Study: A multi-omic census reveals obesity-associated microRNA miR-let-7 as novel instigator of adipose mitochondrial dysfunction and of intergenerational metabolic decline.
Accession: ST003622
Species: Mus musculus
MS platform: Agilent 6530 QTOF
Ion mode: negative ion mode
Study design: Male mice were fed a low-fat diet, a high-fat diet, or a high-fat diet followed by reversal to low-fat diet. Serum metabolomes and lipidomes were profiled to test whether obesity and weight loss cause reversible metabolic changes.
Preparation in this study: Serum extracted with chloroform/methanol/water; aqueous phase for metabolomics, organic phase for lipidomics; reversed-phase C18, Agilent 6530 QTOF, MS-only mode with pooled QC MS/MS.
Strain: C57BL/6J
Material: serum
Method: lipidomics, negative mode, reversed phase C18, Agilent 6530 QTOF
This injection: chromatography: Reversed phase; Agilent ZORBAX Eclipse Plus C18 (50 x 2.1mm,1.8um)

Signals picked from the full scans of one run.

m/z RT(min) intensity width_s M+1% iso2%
658.586 8.07 2.0e3 8 56 -
159.076 8.07 1.5e3 2 - -
321.004 8.07 1.3e3 5 - -
155.022 8.07 1.3e3 4 - -
397.225 8.07 1.2e3 20 - -
722.663 8.08 2.7e3 10 53 -
202.028 8.09 1.4e3 4 - -
238.997 8.09 1.2e3 23 - -
523.001 8.09 1.1e3 17 - -
203.027 8.10 1.5e3 10 - -
423.141 8.10 1.1e3 3 - -
297.082 8.11 1.3e3 43 - -
664.623 8.14 2.1e3 9 57 -
101.001 8.14 1.9e3 14 - -
826.623 8.14 1.4e3 9 71 -
711.631 8.14 1.2e3 8 - -
499.171 8.14 1.1e3 5 - -
756.666 8.15 1.8e3 10 58 -
786.674 8.15 1.6e3 7 59 -
520.907 8.15 1.4e3 11 - -
792.861 8.15 1.3e3 15 - -
806.648 8.15 1.2e3 9 53 -
732.628 8.15 1.1e3 13 - -
520.966 8.15 1.1e3 7 - -
730.634 8.16 1.7e3 8 - -
301.004 8.16 1.4e3 4 - -
233.028 8.16 1.7e3 14 - -
695.003 8.16 1.6e3 38 42 -
482.152 8.16 1.1e3 6 - -
755.660 8.16 1.1e3 8 - -
753.677 8.17 1.9e3 9 51 -
806.643 8.18 1.2e3 10 - -
409.309 8.19 1.3e3 25 - -
113.070 8.20 2.5e3 9 - -
240.095 8.20 1.1e3 8 - -
724.646 8.21 2.9e3 7 54 -
311.168 8.21 1.6e3 36 - -
401.135 8.22 1.2e3 7 - -
365.025 8.24 1.5e3 2 - -
482.148 8.24 1.2e3 15 - -
